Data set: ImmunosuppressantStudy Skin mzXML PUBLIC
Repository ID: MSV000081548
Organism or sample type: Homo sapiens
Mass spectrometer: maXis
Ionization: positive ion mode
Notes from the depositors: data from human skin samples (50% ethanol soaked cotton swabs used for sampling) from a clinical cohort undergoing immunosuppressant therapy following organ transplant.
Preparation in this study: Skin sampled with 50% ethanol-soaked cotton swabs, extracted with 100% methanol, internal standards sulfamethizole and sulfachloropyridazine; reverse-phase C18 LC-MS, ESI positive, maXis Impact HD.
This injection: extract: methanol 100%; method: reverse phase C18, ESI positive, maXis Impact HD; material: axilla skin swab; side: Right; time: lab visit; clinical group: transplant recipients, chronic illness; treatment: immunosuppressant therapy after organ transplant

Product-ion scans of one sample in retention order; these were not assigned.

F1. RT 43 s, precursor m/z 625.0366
m/z 475.9920 : 5 | 477.9899 : 7 | 540.0057 : 15 | 541.0082 : 5 | 558.0145 : 5 | 622.0283 : 100 | 623.0310 : 37

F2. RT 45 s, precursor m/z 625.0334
m/z 455.9844 : 4 | 475.9926 : 4 | 477.9882 : 6 | 540.0051 : 15 | 541.0069 : 4 | 558.0173 : 5 | 622.0284 : 100 | 623.0309 : 34

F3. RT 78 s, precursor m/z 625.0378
m/z 393.9687 : 6 | 475.9925 : 6 | 477.9898 : 9 | 540.0053 : 21 | 541.0083 : 6 | 558.0179 : 8 | 622.0286 : 100 | 623.0314 : 40

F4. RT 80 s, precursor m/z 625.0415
m/z 393.9720 : 5 | 477.9885 : 6 | 540.0040 : 12 | 558.0171 : 5 | 622.0286 : 100 | 623.0311 : 35

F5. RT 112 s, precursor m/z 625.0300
m/z 393.9701 : 4 | 455.9879 : 5 | 475.9923 : 4 | 477.9880 : 8 | 540.0057 : 15 | 558.0158 : 6 | 622.0287 : 100 | 623.0309 : 35

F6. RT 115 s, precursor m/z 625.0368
m/z 393.9700 : 4 | 455.9863 : 4 | 475.9934 : 6 | 477.9890 : 6 | 540.0055 : 17 | 541.0078 : 5 | 558.0150 : 5 | 622.0291 : 100 | 623.0313 : 34

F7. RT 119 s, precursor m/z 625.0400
m/z 393.9712 : 5 | 475.9930 : 6 | 477.9895 : 6 | 540.0057 : 18 | 541.0090 : 5 | 558.0149 : 5 | 622.0283 : 100 | 623.0303 : 37

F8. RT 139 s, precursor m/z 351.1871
m/z 264.8958 : 4 | 323.2764 : 4 | 349.1833 : 100 | 351.1836 : 13

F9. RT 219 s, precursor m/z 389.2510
m/z 179.0213 : 8 | 195.0397 : 8 | 244.9012 : 8 | 247.0469 : 10 | 274.2568 : 9 | 275.2521 : 7 | 310.3257 : 12 | 318.9410 : 8 | 329.9420 : 10 | 387.2687 : 5 | 389.2520 : 100

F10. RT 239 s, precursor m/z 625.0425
m/z 393.9698 : 6 | 455.9858 : 6 | 475.9939 : 6 | 477.9889 : 5 | 540.0060 : 16 | 541.0089 : 5 | 558.0173 : 6 | 622.0284 : 100 | 623.0313 : 38

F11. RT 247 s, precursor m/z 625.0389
m/z 393.9723 : 6 | 475.9922 : 4 | 477.9885 : 6 | 540.0048 : 16 | 558.0163 : 7 | 622.0281 : 100 | 623.0310 : 31

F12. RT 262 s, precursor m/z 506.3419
m/z 133.0911 : 13 | 180.1500 : 13 | 279.0828 : 14 | 323.9895 : 13 | 337.1356 : 16 | 365.9358 : 14 | 422.9428 : 14 | 506.3356 : 100

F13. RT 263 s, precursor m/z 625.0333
m/z 393.9681 : 4 | 475.9936 : 6 | 477.9880 : 7 | 540.0063 : 16 | 558.0164 : 5 | 622.0286 : 100 | 623.0310 : 36

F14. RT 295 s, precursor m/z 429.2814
m/z 142.9460 : 5 | 147.0803 : 5 | 159.9952 : 5 | 184.0735 : 4 | 202.1013 : 4 | 224.9883 : 4 | 278.9663 : 4 | 292.8111 : 4 | 297.9823 : 5 | 339.1386 : 4 | 387.2331 : 11 | 388.2440 : 7 | 429.2817 : 100

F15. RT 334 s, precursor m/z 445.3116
m/z 179.1038 : 9 | 261.0942 : 7 | 445.3115 : 100

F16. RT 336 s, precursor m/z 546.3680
m/z 135.0418 : 5 | 145.0730 : 6 | 195.0118 : 5 | 298.9668 : 6 | 503.3200 : 6 | 504.3174 : 5 | 546.3666 : 100

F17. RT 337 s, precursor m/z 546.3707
m/z 107.0859 : 16 | 173.0789 : 25 | 231.0961 : 15 | 347.1400 : 15 | 370.9780 : 18 | 503.3165 : 27 | 546.3683 : 100

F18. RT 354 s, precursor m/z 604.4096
m/z 291.0352 : 9 | 406.9365 : 8 | 455.0704 : 8 | 561.3578 : 14 | 562.3763 : 7 | 604.4101 : 100

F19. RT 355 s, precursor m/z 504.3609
m/z 199.1073 : 17 | 233.0832 : 18 | 297.1619 : 20 | 329.1827 : 17 | 331.1258 : 18 | 365.0945 : 17 | 379.1657 : 17 | 504.3599 : 100

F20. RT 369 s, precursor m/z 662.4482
m/z 155.1459 : 8 | 461.9271 : 7 | 603.3892 : 8 | 619.4034 : 12 | 620.4234 : 8 | 622.0204 : 10 | 662.4540 : 100

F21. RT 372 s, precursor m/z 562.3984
m/z 263.0645 : 4 | 324.9579 : 4 | 325.1375 : 4 | 407.9251 : 4 | 447.2323 : 4 | 557.5768 : 6 | 562.3995 : 100

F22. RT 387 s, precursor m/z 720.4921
m/z 360.7693 : 5 | 413.0370 : 6 | 597.8544 : 5 | 720.4980 : 100

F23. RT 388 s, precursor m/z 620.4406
m/z 289.9406 : 10 | 331.9536 : 11 | 393.9703 : 29 | 413.9763 : 14 | 415.9708 : 21 | 455.9871 : 21 | 457.9807 : 10 | 475.9937 : 26 | 477.9901 : 43 | 478.9781 : 8 | 540.0048 : 100 | 541.0056 : 16 | 558.0172 : 28 | 620.4415 : 91

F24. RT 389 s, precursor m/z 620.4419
m/z 311.9463 : 8 | 331.9535 : 13 | 351.9592 : 10 | 393.9695 : 17 | 413.9778 : 14 | 415.9714 : 15 | 455.9869 : 24 | 457.9825 : 8 | 475.9926 : 21 | 477.9900 : 33 | 540.0049 : 77 | 541.0109 : 8 | 558.0147 : 33 | 620.4415 : 100

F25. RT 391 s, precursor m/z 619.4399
m/z 287.9497 : 6 | 351.9601 : 8 | 352.9434 : 6 | 393.9682 : 19 | 395.9643 : 7 | 413.9751 : 7 | 415.9738 : 8 | 455.9857 : 18 | 475.9936 : 13 | 477.9900 : 24 | 540.0058 : 72 | 541.0061 : 9 | 558.0125 : 24 | 619.4366 : 100

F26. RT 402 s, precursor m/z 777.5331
m/z 93.9398 : 3 | 151.0751 : 4 | 185.0096 : 3 | 315.2244 : 4 | 534.3036 : 3 | 539.7493 : 4 | 718.4034 : 3 | 775.8614 : 3 | 777.5322 : 100

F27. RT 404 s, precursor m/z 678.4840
m/z 677.2648 : 1 | 677.4800 : 100 | 677.6445 : 1 | 678.2450 : 1 | 678.4839 : 41

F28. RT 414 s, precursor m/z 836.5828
m/z 95.0859 : 9 | 173.1530 : 13 | 220.2286 : 9 | 263.2294 : 9 | 313.2689 : 10 | 573.5009 : 8 | 577.5327 : 6 | 673.9879 : 9 | 836.5768 : 100

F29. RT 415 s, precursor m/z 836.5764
m/z 117.0897 : 5 | 127.0817 : 5 | 157.1228 : 6 | 173.1532 : 10 | 216.8637 : 5 | 229.1929 : 5 | 413.1589 : 5 | 479.2115 : 3 | 575.4984 : 5 | 739.2482 : 5 | 834.4893 : 8 | 836.5757 : 100

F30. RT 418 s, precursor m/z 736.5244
m/z 735.5228 : 100 | 736.5257 : 42 | 736.6248 : 1

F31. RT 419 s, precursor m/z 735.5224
m/z 173.1544 : 1 | 735.5225 : 100

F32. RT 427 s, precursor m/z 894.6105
m/z 157.1253 : 6 | 198.8686 : 6 | 276.0315 : 7 | 340.3025 : 7 | 356.8654 : 7 | 457.2653 : 8 | 500.9838 : 6 | 501.9738 : 10 | 594.8495 : 6 | 712.2735 : 9 | 825.7547 : 7 | 892.9061 : 5 | 894.6183 : 100

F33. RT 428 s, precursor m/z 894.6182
m/z 158.1292 : 7 | 277.1367 : 6 | 290.8354 : 5 | 365.3000 : 7 | 605.3083 : 7 | 640.9376 : 6 | 709.8729 : 6 | 865.1263 : 7 | 894.6213 : 100

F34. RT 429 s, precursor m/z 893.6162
m/z 100.0783 : 5 | 157.1057 : 4 | 159.1376 : 5 | 375.2055 : 5 | 385.3599 : 4 | 391.3020 : 6 | 700.2916 : 5 | 763.8630 : 6 | 780.3472 : 5 | 833.9871 : 5 | 849.9936 : 5 | 890.9833 : 4 | 893.6177 : 100

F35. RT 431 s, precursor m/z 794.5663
m/z 793.3821 : 1 | 793.5641 : 100 | 793.7004 : 1 | 794.5679 : 45 | 794.7534 : 1

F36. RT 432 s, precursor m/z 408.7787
m/z 95.0796 : 41 | 193.1172 : 36 | 234.0847 : 41 | 275.9580 : 45 | 293.2171 : 40 | 295.1572 : 40 | 408.7774 : 100

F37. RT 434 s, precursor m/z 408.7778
m/z 123.0773 : 44 | 138.9836 : 58 | 165.1114 : 57 | 204.1207 : 59 | 270.3202 : 44 | 270.9525 : 45 | 322.2501 : 58 | 363.1795 : 44 | 408.7780 : 100

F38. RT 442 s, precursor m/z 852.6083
m/z 133.0843 : 3 | 134.0740 : 2 | 173.1564 : 2 | 181.1163 : 2 | 246.1467 : 2 | 309.9573 : 2 | 382.9599 : 2 | 385.9900 : 2 | 405.1708 : 2 | 445.1805 : 2 | 561.8410 : 2 | 777.7622 : 2 | 850.6361 : 2 | 852.6092 : 100

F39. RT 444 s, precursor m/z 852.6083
m/z 173.1543 : 1 | 852.6094 : 100

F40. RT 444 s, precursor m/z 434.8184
m/z 175.1311 : 89 | 301.2127 : 49 | 311.1118 : 49 | 331.2148 : 51 | 371.2377 : 48 | 387.2696 : 57 | 389.2577 : 100 | 405.7642 : 57 | 417.2774 : 49 | 433.2726 : 66

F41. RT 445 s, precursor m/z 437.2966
m/z 87.0436 : 3 | 99.1065 : 4 | 139.0743 : 4 | 148.0747 : 3 | 149.0140 : 3 | 215.1222 : 4 | 337.1687 : 4 | 389.2470 : 7 | 428.3046 : 6 | 429.2953 : 4 | 430.2810 : 4 | 434.7954 : 6 | 435.2648 : 5 | 437.2967 : 100

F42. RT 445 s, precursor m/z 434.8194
m/z 115.1126 : 61 | 155.0687 : 41 | 173.1550 : 91 | 234.1303 : 43 | 295.2256 : 51 | 311.2196 : 80 | 314.1997 : 42 | 369.2609 : 100 | 370.2723 : 71 | 371.2372 : 56 | 387.2639 : 58 | 389.2547 : 61 | 428.3149 : 51 | 429.2796 : 51

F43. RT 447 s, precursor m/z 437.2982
m/z 116.1198 : 5 | 155.0691 : 4 | 195.9732 : 5 | 211.0497 : 5 | 232.2086 : 4 | 233.1680 : 4 | 249.0198 : 5 | 261.1690 : 4 | 369.2636 : 6 | 371.2340 : 5 | 387.2276 : 4 | 421.2085 : 4 | 429.2765 : 7 | 437.2965 : 100

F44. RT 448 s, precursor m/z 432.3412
m/z 159.1200 : 48 | 173.1414 : 32 | 173.1595 : 100 | 285.1422 : 41 | 311.1894 : 48 | 369.2623 : 41 | 371.2448 : 40 | 387.2808 : 63 | 389.2552 : 90

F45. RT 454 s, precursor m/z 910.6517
m/z 173.1362 : 3 | 284.2677 : 3 | 419.7914 : 3 | 427.1309 : 3 | 481.3187 : 3 | 519.2578 : 3 | 558.8713 : 3 | 805.4402 : 3 | 910.6505 : 100

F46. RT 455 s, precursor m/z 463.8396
m/z 117.0912 : 46 | 123.1171 : 20 | 155.0641 : 21 | 173.1522 : 100 | 231.1944 : 48 | 238.1760 : 25 | 268.9924 : 24 | 351.1626 : 21 | 369.2578 : 37 | 371.2322 : 38 | 379.1077 : 21 | 407.2339 : 21 | 429.2818 : 21 | 448.2874 : 29

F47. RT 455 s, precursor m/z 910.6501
m/z 906.6934 : 1 | 910.6508 : 100

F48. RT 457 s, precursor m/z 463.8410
m/z 115.1128 : 42 | 117.0924 : 51 | 173.1528 : 56 | 273.1621 : 28 | 311.2168 : 77 | 313.1938 : 37 | 329.2298 : 35 | 369.2654 : 32 | 371.2391 : 100 | 389.2516 : 40 | 427.2996 : 30 | 429.2857 : 66 | 445.3073 : 30 | 447.2942 : 44

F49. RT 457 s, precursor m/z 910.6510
m/z 173.1519 : 1 | 910.6509 : 100

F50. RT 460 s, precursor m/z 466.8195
m/z 97.0986 : 2 | 119.0871 : 3 | 173.1392 : 4 | 173.1588 : 3 | 213.1162 : 4 | 235.1278 : 3 | 329.1937 : 3 | 331.2033 : 3 | 372.2380 : 3 | 389.2470 : 5 | 429.2829 : 4 | 447.2898 : 4 | 449.2987 : 3 | 466.8183 : 100

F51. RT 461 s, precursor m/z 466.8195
m/z 137.1374 : 7 | 148.0117 : 7 | 173.1497 : 7 | 323.1583 : 11 | 331.2003 : 7 | 369.2590 : 9 | 387.2689 : 5 | 389.2457 : 12 | 430.2696 : 6 | 447.2917 : 4 | 448.2971 : 7 | 466.8190 : 100

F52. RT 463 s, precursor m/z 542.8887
m/z 115.0632 : 67 | 115.0793 : 61 | 157.1234 : 100 | 158.1306 : 44 | 181.0816 : 57 | 184.8907 : 56 | 262.1128 : 67 | 295.1743 : 56 | 353.2297 : 44 | 365.1861 : 56 | 371.2367 : 44 | 499.9593 : 56 | 524.3574 : 65

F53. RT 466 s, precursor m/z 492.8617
m/z 115.0762 : 39 | 117.0905 : 65 | 125.0982 : 38 | 173.1513 : 100 | 262.9905 : 33 | 311.2162 : 36 | 331.2072 : 35 | 369.2578 : 57 | 371.2424 : 68 | 427.3002 : 48 | 429.2792 : 81 | 445.3122 : 50 | 447.2935 : 60 | 485.3361 : 55

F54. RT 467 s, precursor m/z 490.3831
m/z 115.1108 : 67 | 117.0923 : 74 | 173.1531 : 100 | 233.1741 : 28 | 273.1700 : 30 | 369.2585 : 33 | 387.2671 : 29 | 427.2999 : 47 | 429.2814 : 65 | 430.2788 : 28 | 445.3048 : 41 | 485.3446 : 27 | 487.3216 : 28 | 488.3090 : 28

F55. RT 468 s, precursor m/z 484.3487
m/z 115.1125 : 75 | 117.0907 : 92 | 173.1525 : 100 | 233.1710 : 30 | 255.1559 : 23 | 311.2226 : 52 | 313.1937 : 23 | 331.2093 : 19 | 369.2605 : 57 | 371.2386 : 62 | 387.2698 : 83 | 389.2560 : 18 | 429.2837 : 49 | 445.3141 : 26

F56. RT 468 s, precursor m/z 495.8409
m/z 117.0932 : 1 | 173.1546 : 2 | 273.1644 : 1 | 311.2194 : 2 | 369.2608 : 2 | 371.2388 : 3 | 389.2472 : 3 | 427.3033 : 2 | 429.2804 : 2 | 445.3128 : 2 | 447.2892 : 2 | 485.3438 : 2 | 487.3238 : 2 | 495.8409 : 100

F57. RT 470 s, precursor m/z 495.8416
m/z 115.1105 : 1 | 173.1530 : 3 | 231.1931 : 1 | 311.2176 : 3 | 369.2613 : 2 | 371.2375 : 2 | 387.2691 : 2 | 389.2492 : 1 | 427.3015 : 1 | 429.2804 : 1 | 445.3100 : 2 | 447.2925 : 2 | 487.3233 : 1 | 495.8413 : 100

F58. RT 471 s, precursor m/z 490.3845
m/z 117.0910 : 45 | 173.1532 : 100 | 175.1303 : 24 | 231.1955 : 22 | 273.1657 : 22 | 311.2153 : 31 | 313.1977 : 24 | 329.2287 : 21 | 369.2607 : 45 | 371.2431 : 50 | 427.3006 : 35 | 429.2832 : 50 | 445.3105 : 23 | 447.2895 : 35

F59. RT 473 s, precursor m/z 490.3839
m/z 115.0237 : 44 | 117.0891 : 65 | 175.0337 : 41 | 193.1449 : 50 | 211.1283 : 41 | 213.0971 : 44 | 255.1536 : 47 | 311.2144 : 41 | 313.1941 : 62 | 331.2090 : 42 | 369.2572 : 100 | 387.2737 : 69 | 429.2858 : 83 | 445.3102 : 56

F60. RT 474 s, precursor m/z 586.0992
m/z 99.0074 : 53 | 99.0768 : 46 | 133.0338 : 53 | 195.9754 : 75 | 233.1702 : 50 | 239.1298 : 47 | 313.1956 : 47 | 323.1050 : 47 | 347.2219 : 51 | 371.2346 : 44 | 405.2633 : 44 | 487.3185 : 46 | 552.2344 : 44 | 558.0193 : 100

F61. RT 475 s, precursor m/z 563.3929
m/z 99.0805 : 9 | 115.0745 : 13 | 157.1213 : 27 | 281.2934 : 23 | 282.2786 : 63 | 283.2807 : 20 | 299.3022 : 18 | 309.3209 : 12 | 310.3074 : 100 | 311.3156 : 11 | 353.2257 : 11 | 457.2910 : 11 | 528.3506 : 9 | 561.3317 : 11

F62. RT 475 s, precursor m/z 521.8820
m/z 74.0331 : 42 | 102.1006 : 41 | 117.0896 : 52 | 173.1536 : 100 | 175.1339 : 43 | 184.8888 : 52 | 231.1977 : 49 | 252.9255 : 41 | 337.1470 : 51 | 369.2596 : 72 | 371.2455 : 90 | 389.2549 : 61 | 429.2790 : 80 | 516.9462 : 54

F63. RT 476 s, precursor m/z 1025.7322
m/z 90.9777 : 2 | 159.1377 : 2 | 173.1536 : 4 | 174.1579 : 2 | 175.1312 : 2 | 231.1942 : 3 | 234.1762 : 2 | 237.1170 : 2 | 289.9357 : 2 | 338.9117 : 2 | 371.9455 : 2 | 1021.7688 : 3 | 1022.7802 : 3 | 1025.7313 : 100

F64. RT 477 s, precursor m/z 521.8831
m/z 115.1123 : 50 | 117.0931 : 25 | 173.1525 : 100 | 231.1932 : 25 | 233.1730 : 38 | 331.2084 : 25 | 369.2608 : 39 | 371.2397 : 69 | 387.2738 : 39 | 427.3039 : 35 | 429.2821 : 38 | 430.2830 : 25 | 487.3217 : 25 | 505.3337 : 42

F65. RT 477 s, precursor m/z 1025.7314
m/z 115.1116 : 1 | 117.0892 : 2 | 157.1184 : 1 | 173.1539 : 4 | 174.1564 : 1 | 175.1326 : 1 | 231.1956 : 1 | 232.1958 : 1 | 233.1736 : 1 | 1020.7761 : 1 | 1021.7749 : 3 | 1022.7715 : 2 | 1023.7810 : 1 | 1025.7312 : 100

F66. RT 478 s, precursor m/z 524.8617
m/z 115.1141 : 1 | 117.0927 : 1 | 173.1520 : 3 | 273.1619 : 1 | 311.2191 : 2 | 369.2611 : 2 | 371.2400 : 4 | 372.2444 : 1 | 387.2726 : 2 | 427.3022 : 1 | 429.2788 : 3 | 487.3217 : 1 | 505.3334 : 2 | 524.8619 : 100

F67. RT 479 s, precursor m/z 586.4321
m/z 117.0919 : 38 | 117.1113 : 45 | 173.1564 : 100 | 184.8831 : 61 | 225.1654 : 45 | 226.9511 : 45 | 313.1880 : 70 | 369.2502 : 42 | 371.2380 : 30 | 408.2740 : 38 | 426.9493 : 42 | 524.3513 : 42 | 558.0074 : 56 | 561.4120 : 45

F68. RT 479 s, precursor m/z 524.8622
m/z 115.1121 : 1 | 173.1533 : 3 | 231.1958 : 1 | 311.2180 : 1 | 369.2604 : 1 | 447.2914 : 1 | 524.8624 : 100

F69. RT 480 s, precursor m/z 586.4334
m/z 54.0555 : 43 | 117.0922 : 45 | 125.0938 : 44 | 173.1520 : 100 | 255.1496 : 49 | 312.8462 : 53 | 313.1901 : 44 | 370.2552 : 45 | 443.3247 : 44 | 514.7435 : 47 | 524.3581 : 89 | 554.8723 : 47 | 558.0090 : 64 | 558.0855 : 44

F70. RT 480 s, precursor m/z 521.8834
m/z 115.1116 : 45 | 117.0907 : 49 | 173.1536 : 100 | 311.2197 : 38 | 369.2598 : 40 | 371.2383 : 40 | 387.2717 : 30 | 389.2496 : 26 | 427.3011 : 28 | 429.2825 : 52 | 447.2919 : 35 | 485.3426 : 32 | 503.3516 : 27 | 505.3331 : 29

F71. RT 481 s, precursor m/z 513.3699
m/z 115.1113 : 54 | 117.0914 : 87 | 173.1530 : 100 | 233.1736 : 22 | 311.2191 : 52 | 369.2600 : 49 | 371.2401 : 44 | 387.2696 : 36 | 427.3031 : 23 | 429.2826 : 39 | 445.3103 : 30 | 485.3438 : 40 | 487.3213 : 26 | 503.3548 : 34

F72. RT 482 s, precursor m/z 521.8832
m/z 115.1115 : 67 | 117.0912 : 32 | 173.1534 : 100 | 231.1956 : 22 | 311.2168 : 22 | 313.1987 : 25 | 369.2639 : 24 | 371.2411 : 32 | 387.2694 : 35 | 389.2519 : 26 | 427.3025 : 23 | 429.2814 : 35 | 447.2933 : 27 | 485.3437 : 22

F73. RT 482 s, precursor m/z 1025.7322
m/z 115.1121 : 1 | 117.0892 : 1 | 173.1533 : 3 | 174.1556 : 1 | 231.1944 : 1 | 1021.7768 : 1 | 1022.7816 : 1 | 1023.7826 : 1 | 1025.7312 : 100

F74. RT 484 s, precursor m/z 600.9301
m/z 115.0741 : 54 | 117.0952 : 56 | 157.1210 : 100 | 184.8880 : 56 | 193.1643 : 63 | 213.9760 : 67 | 357.8708 : 78 | 371.2427 : 41 | 394.2425 : 67 | 429.2747 : 41 | 430.2813 : 96 | 525.3795 : 57 | 558.0042 : 50 | 583.3127 : 67

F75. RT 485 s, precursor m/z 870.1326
m/z 115.1124 : 48 | 117.0912 : 32 | 173.1534 : 100 | 174.1558 : 43 | 175.1323 : 29 | 214.1560 : 24 | 231.1961 : 47 | 233.1732 : 28 | 311.2198 : 16 | 347.2786 : 16 | 371.2389 : 17 | 489.5280 : 16 | 717.4984 : 14 | 834.4188 : 15

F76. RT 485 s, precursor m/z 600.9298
m/z 99.0837 : 34 | 152.0143 : 34 | 157.1237 : 100 | 184.8880 : 43 | 263.0003 : 47 | 273.0381 : 36 | 283.1131 : 32 | 350.2752 : 33 | 371.2415 : 33 | 429.2911 : 45 | 469.2990 : 30 | 545.3859 : 34 | 582.3943 : 43 | 582.8908 : 46

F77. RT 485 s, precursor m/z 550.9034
m/z 115.1129 : 53 | 117.0919 : 73 | 173.1522 : 100 | 234.1752 : 42 | 289.1428 : 36 | 299.3594 : 43 | 311.2230 : 46 | 331.2203 : 56 | 371.2394 : 62 | 427.2998 : 47 | 487.3296 : 43 | 503.3548 : 35 | 505.3380 : 46 | 546.0046 : 36

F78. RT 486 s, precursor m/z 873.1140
m/z 115.1120 : 17 | 117.0925 : 6 | 173.1520 : 26 | 174.1570 : 8 | 185.1317 : 6 | 231.1935 : 16 | 233.1734 : 6 | 283.2612 : 5 | 369.2630 : 6 | 389.2485 : 5 | 428.3039 : 5 | 445.3112 : 8 | 543.3804 : 6 | 873.1122 : 100

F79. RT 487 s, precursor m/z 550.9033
m/z 115.1121 : 45 | 117.0922 : 100 | 173.1531 : 68 | 231.1951 : 44 | 233.1715 : 46 | 311.2139 : 70 | 313.2006 : 59 | 369.2571 : 37 | 371.2392 : 96 | 429.2824 : 42 | 445.3138 : 63 | 485.3396 : 61 | 505.3305 : 78 | 543.3835 : 64

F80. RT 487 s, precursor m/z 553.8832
m/z 115.1127 : 2 | 117.0909 : 1 | 173.1538 : 5 | 311.2161 : 1 | 331.2118 : 1 | 371.2370 : 2 | 372.2357 : 1 | 430.2748 : 2 | 445.3089 : 2 | 447.2910 : 1 | 485.3463 : 1 | 487.3192 : 3 | 505.3312 : 2 | 553.8826 : 100

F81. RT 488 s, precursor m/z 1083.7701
m/z 115.1128 : 2 | 116.1136 : 1 | 117.0906 : 1 | 173.1536 : 4 | 174.1560 : 2 | 175.1331 : 1 | 231.1953 : 2 | 232.1977 : 1 | 289.2328 : 1 | 349.2545 : 1 | 1079.8170 : 5 | 1080.8225 : 3 | 1081.8334 : 1 | 1083.7722 : 100

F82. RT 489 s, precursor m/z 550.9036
m/z 115.1116 : 54 | 117.0909 : 39 | 173.1537 : 100 | 175.1330 : 19 | 231.1964 : 25 | 311.2182 : 23 | 313.1964 : 27 | 369.2602 : 35 | 371.2408 : 37 | 387.2723 : 19 | 427.3031 : 20 | 429.2803 : 38 | 487.3229 : 20 | 505.3336 : 19

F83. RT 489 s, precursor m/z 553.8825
m/z 173.1531 : 2 | 371.2408 : 1 | 429.2814 : 1 | 553.8830 : 100

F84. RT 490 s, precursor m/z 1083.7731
m/z 115.1117 : 1 | 117.0916 : 1 | 173.1534 : 3 | 174.1568 : 1 | 231.1944 : 1 | 232.1977 : 1 | 1079.8195 : 2 | 1080.8241 : 2 | 1081.8262 : 1 | 1083.7747 : 100

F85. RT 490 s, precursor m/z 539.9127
m/z 115.1118 : 51 | 117.0913 : 89 | 173.1533 : 100 | 174.1572 : 18 | 175.1328 : 18 | 233.1738 : 27 | 311.2185 : 20 | 369.2607 : 26 | 371.2383 : 28 | 387.2735 : 20 | 429.2801 : 25 | 445.3115 : 26 | 485.3439 : 19 | 503.3543 : 19

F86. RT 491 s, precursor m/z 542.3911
m/z 115.1122 : 37 | 117.0912 : 46 | 173.1537 : 100 | 233.1740 : 25 | 311.2187 : 23 | 313.1953 : 14 | 369.2612 : 34 | 371.2399 : 32 | 387.2701 : 25 | 427.3021 : 19 | 429.2829 : 34 | 445.3122 : 28 | 485.3428 : 17 | 487.3238 : 16

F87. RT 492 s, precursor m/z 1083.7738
m/z 115.1112 : 2 | 117.0906 : 1 | 173.1534 : 3 | 174.1573 : 1 | 231.1944 : 1 | 1079.8203 : 2 | 1080.8234 : 1 | 1083.7749 : 100

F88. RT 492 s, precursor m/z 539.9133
m/z 115.1115 : 41 | 117.0915 : 61 | 173.1531 : 100 | 175.1325 : 17 | 233.1743 : 17 | 311.2187 : 33 | 369.2616 : 28 | 371.2396 : 26 | 387.2686 : 21 | 427.3042 : 19 | 429.2797 : 42 | 445.3129 : 23 | 485.3438 : 18 | 487.3245 : 19

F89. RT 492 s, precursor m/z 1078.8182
m/z 115.1118 : 45 | 117.0910 : 20 | 173.1535 : 100 | 174.1565 : 10 | 175.1321 : 10 | 231.1951 : 27 | 232.1995 : 5 | 233.1747 : 7 | 289.2364 : 9 | 291.2167 : 4 | 1078.8165 : 54

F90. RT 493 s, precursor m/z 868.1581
m/z 115.0750 : 18 | 115.1113 : 81 | 117.0906 : 32 | 173.1526 : 100 | 175.1319 : 38 | 214.1608 : 14 | 231.1959 : 55 | 233.1738 : 35 | 255.1547 : 17 | 283.2680 : 13 | 369.2595 : 30 | 429.2751 : 13 | 543.3958 : 14 | 659.4672 : 24

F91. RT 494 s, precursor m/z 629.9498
m/z 81.0688 : 51 | 115.0735 : 59 | 157.1226 : 79 | 175.1330 : 100 | 181.0681 : 57 | 214.1099 : 51 | 216.1706 : 46 | 220.0868 : 62 | 228.9397 : 52 | 230.0257 : 49 | 233.0316 : 48 | 386.1618 : 46 | 397.8686 : 52 | 611.3962 : 51
